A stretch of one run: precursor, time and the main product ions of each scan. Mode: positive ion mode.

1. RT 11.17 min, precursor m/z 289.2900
88.145:21
102.158:11
106.145:50
244.358:7
270.374:100
271.368:12

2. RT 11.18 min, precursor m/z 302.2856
103.105:11
104.085:27
131.127:21
132.110:84
141.162:4
150.180:8
155.170:6
158.175:11
173.151:13
176.176:9
183.145:22
201.159:100
202.155:43
207.187:5
220.201:4
228.204:10
246.295:17
258.228:4
285.256:83

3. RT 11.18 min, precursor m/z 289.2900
107.134:100
243.260:4
257.105:10

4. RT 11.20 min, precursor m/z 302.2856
103.126:11
104.097:30
131.119:20
132.100:85
150.100:7
155.126:5
158.156:12
159.114:4
173.174:11
176.179:8
183.138:22
201.158:100
202.183:42
220.214:5
228.228:9
246.283:17
284.343:8
285.248:72

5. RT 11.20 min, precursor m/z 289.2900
102.134:11
106.135:43
270.337:100
271.308:11

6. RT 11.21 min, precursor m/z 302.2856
90.096:4
103.114:12
104.110:29
131.136:19
132.125:83
141.136:4
150.098:8
155.146:5
158.139:11
173.155:13
176.115:9
183.153:20
201.169:100
202.158:42
228.227:8
246.286:15
285.286:65

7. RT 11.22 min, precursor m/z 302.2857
90.075:5
103.081:14
104.106:33
131.099:23
132.072:93
141.086:4
150.113:8
155.150:6
158.140:11
173.122:16
176.116:9
183.139:25
201.155:100
202.124:42
219.161:5
220.245:5
228.213:9
246.259:16
285.245:63

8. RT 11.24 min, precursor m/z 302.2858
90.090:5
103.107:14
104.097:33
131.121:23
132.104:94
150.109:7
155.113:5
158.154:13
173.168:14
176.154:10
183.160:22
201.156:100
202.168:45
220.266:5
228.260:9
246.285:18
258.296:4
285.294:55

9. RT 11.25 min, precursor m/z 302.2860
103.099:12
104.093:29
115.071:4
131.129:22
132.112:87
150.150:7
158.170:12
173.144:14
176.159:7
183.126:21
201.189:100
202.164:41
220.271:5
228.253:9
246.275:16
285.277:41

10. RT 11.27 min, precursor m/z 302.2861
103.100:12
104.115:30
131.128:22
132.097:88
150.111:8
155.168:5
158.135:12
173.130:11
176.182:8
183.141:22
201.140:100
202.156:45
220.213:4
228.226:7
246.262:15
285.256:38

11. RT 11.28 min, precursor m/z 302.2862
103.117:11
104.114:33
131.122:24
132.115:94
141.137:5
150.107:8
155.161:5
158.158:13
173.161:13
176.164:10
183.157:22
201.161:100
202.169:42
228.264:9
246.295:15
284.343:7
285.259:35

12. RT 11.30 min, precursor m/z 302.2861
90.068:5
103.088:13
104.070:35
115.099:4
131.086:24
132.081:99
150.109:9
155.115:5
158.135:14
173.137:15
176.146:11
183.146:21
201.142:100
202.130:44
220.253:4
228.239:10
246.237:18
284.309:9
285.238:28

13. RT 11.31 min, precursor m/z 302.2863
103.098:14
104.070:34
131.125:26
132.086:100
150.084:9
155.149:4
158.142:15
173.211:12
176.136:11
183.131:21
201.150:89
202.133:36
220.204:4
228.261:10
246.264:16
284.334:7
285.287:22

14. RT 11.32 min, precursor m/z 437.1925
303.205:100
377.200:4
407.231:10
419.249:7

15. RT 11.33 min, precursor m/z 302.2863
103.100:14
104.104:34
131.088:28
132.129:100
150.107:7
158.161:15
173.129:13
176.146:13
183.152:19
201.129:85
202.152:34
228.233:7
246.283:16
284.295:10
285.203:13

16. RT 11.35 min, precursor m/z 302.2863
90.050:4
103.073:14
104.047:36
131.090:23
132.080:100
150.078:8
158.103:15
173.176:12
176.112:11
183.129:18
201.099:73
202.123:34
228.196:8
246.230:11
284.336:13
285.243:9

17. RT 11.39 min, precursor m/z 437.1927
303.223:100
405.361:6
407.242:9
419.372:11

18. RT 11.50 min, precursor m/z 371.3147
111.117:16
129.081:53
147.098:42
241.208:36
259.222:100
311.089:10
339.119:8
353.314:4

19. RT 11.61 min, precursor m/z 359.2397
106.147:7
167.100:7
175.060:5
185.074:21
208.884:7
217.039:4
245.270:5
285.091:4
299.047:100
303.195:12
313.296:15
315.238:16
327.217:52
327.944:5
329.226:7
331.241:6
341.331:75

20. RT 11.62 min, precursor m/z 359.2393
167.202:7
185.108:32
217.233:4
247.135:7
285.074:9
291.332:5
299.127:100
313.252:17
315.382:11
316.378:5
317.296:6
327.322:41
331.395:5
341.377:70
342.363:5
343.207:4

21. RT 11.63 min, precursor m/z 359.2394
167.127:5
175.208:5
185.195:23
263.298:5
285.167:7
299.073:100
301.185:8
303.333:8
309.368:4
313.279:15
315.164:18
317.367:6
323.296:10
326.752:8
329.094:7
331.297:14
341.372:60

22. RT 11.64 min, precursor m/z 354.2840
175.118:100
337.322:24

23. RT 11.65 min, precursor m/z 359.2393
185.212:24
285.274:8
299.060:100
301.333:6
303.330:9
313.381:17
327.273:44
331.206:5
341.384:45
342.812:6
344.309:5

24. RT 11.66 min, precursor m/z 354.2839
103.100:100
175.089:87
337.313:20

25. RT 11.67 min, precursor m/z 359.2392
167.085:9
185.155:25
208.960:5
257.270:4
275.232:5
285.304:16
299.084:100
301.268:5
303.209:13
313.229:11
315.318:16
323.340:6
327.270:40
329.118:4
331.336:6
340.404:13
341.303:54
342.392:5

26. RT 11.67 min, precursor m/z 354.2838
103.138:100
175.137:84
337.339:18

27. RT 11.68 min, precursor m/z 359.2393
185.090:20
284.979:9
299.099:100
303.341:11
313.314:10
314.779:9
327.306:34
329.123:4
331.335:5
341.272:35

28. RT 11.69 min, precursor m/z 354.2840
103.100:100
175.108:85
337.348:21

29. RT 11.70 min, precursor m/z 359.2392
167.124:7
185.131:16
297.303:7
299.054:100
313.340:6
315.311:8
317.125:5
327.266:39
341.289:30

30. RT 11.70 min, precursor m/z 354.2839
103.104:100
175.085:76
337.312:19

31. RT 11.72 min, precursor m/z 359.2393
185.186:14
285.141:7
299.014:100
303.288:5
309.321:5
313.334:7
315.244:11
327.239:30
328.244:5
340.343:10
341.262:43

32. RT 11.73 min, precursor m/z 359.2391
185.104:14
285.134:9
299.097:100
301.140:5
303.351:10
313.324:9
315.303:10
317.292:5
327.403:17
331.308:5
340.340:9
341.275:34

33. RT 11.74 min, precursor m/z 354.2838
103.124:100
175.086:83
337.345:21

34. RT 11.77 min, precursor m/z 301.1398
171.045:9
173.195:5
187.239:4
188.997:5
199.174:4
201.121:5
227.229:7
245.092:70
255.198:24
257.238:11
269.211:17
272.144:4
273.318:6
282.318:5
283.306:100

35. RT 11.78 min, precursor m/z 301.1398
133.120:6
171.035:9
173.169:7
174.954:4
187.156:6
189.124:7
217.104:5
227.117:7
241.142:6
245.104:100
255.119:18
256.199:5
257.168:11
258.241:6
265.310:4
269.176:18
272.265:7
273.264:10
283.310:99
285.150:4

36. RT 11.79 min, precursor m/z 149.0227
85.067:5
117.041:100
119.062:22
121.074:92
122.150:7

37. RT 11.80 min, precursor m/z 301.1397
161.076:4
170.991:8
187.146:5
189.169:5
199.198:4
201.209:5
213.245:5
217.216:5
227.279:9
241.228:10
243.223:4
245.098:93
255.279:25
256.285:7
257.237:11
259.240:5
269.269:17
271.145:8
272.223:7
273.231:5
283.250:100
285.113:5

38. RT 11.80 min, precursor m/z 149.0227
81.079:6
105.137:6
116.979:100
119.001:19
121.060:90
121.972:12
129.084:5
131.063:6
133.065:5
135.048:4

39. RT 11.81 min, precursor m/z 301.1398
147.162:4
161.116:7
171.078:10
189.127:8
213.242:5
227.244:5
241.211:8
243.189:4
244.299:5
245.138:71
255.204:21
257.051:24
265.278:5
269.246:19
271.281:5
272.309:7
283.323:100

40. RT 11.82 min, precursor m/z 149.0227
81.112:5
85.076:5
93.068:27
107.087:21
116.995:100
118.999:24
121.037:96
122.067:5
131.044:9
133.081:6

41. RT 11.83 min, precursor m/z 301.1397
161.112:6
171.008:10
177.204:6
201.110:4
217.141:4
227.237:7
245.121:100
255.164:17
256.174:4
257.117:13
258.119:4
269.165:27
270.249:6
271.210:6
272.173:7
273.233:8
283.281:88
287.048:6

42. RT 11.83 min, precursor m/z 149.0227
93.127:33
107.124:26
117.030:100
119.058:26
121.036:73
129.041:4
131.149:9

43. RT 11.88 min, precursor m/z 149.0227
85.020:4
105.066:6
107.087:20
116.995:100
118.927:40
121.034:83
131.170:8
134.983:5

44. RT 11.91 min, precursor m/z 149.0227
105.136:6
117.083:100
118.970:33
121.033:77
122.122:6
131.123:14
144.991:4

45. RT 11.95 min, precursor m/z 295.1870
183.019:45
218.900:4
232.903:100
233.890:4
249.283:8
250.210:4
250.987:7
259.214:5
262.301:8
263.222:20
265.179:10
267.221:9
277.285:65
278.267:5
280.266:5

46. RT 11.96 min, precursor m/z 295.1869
183.096:81
223.182:8
232.909:100
237.271:4
250.804:5
253.273:6
263.269:18
264.195:5
265.103:15
267.271:6
277.332:72

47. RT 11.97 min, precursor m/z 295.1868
183.055:100
232.886:81
249.290:6
251.175:8
265.145:17
277.308:55

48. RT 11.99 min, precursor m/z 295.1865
183.034:100
203.022:4
223.004:4
232.884:69
250.880:9
265.210:7
277.264:39

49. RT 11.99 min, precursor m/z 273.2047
129.053:6
143.099:69
161.105:100
241.159:14

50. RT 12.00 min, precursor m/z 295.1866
183.046:100
223.061:6
232.870:62
251.059:6
263.273:15
265.042:8
267.264:6
277.282:26

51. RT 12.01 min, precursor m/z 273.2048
129.068:7
143.084:77
161.029:100
241.146:14

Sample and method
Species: Homo sapiens
MS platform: LTQ Orbitrap Velos (Thermo Scientific)
Material: maternal plasma
Data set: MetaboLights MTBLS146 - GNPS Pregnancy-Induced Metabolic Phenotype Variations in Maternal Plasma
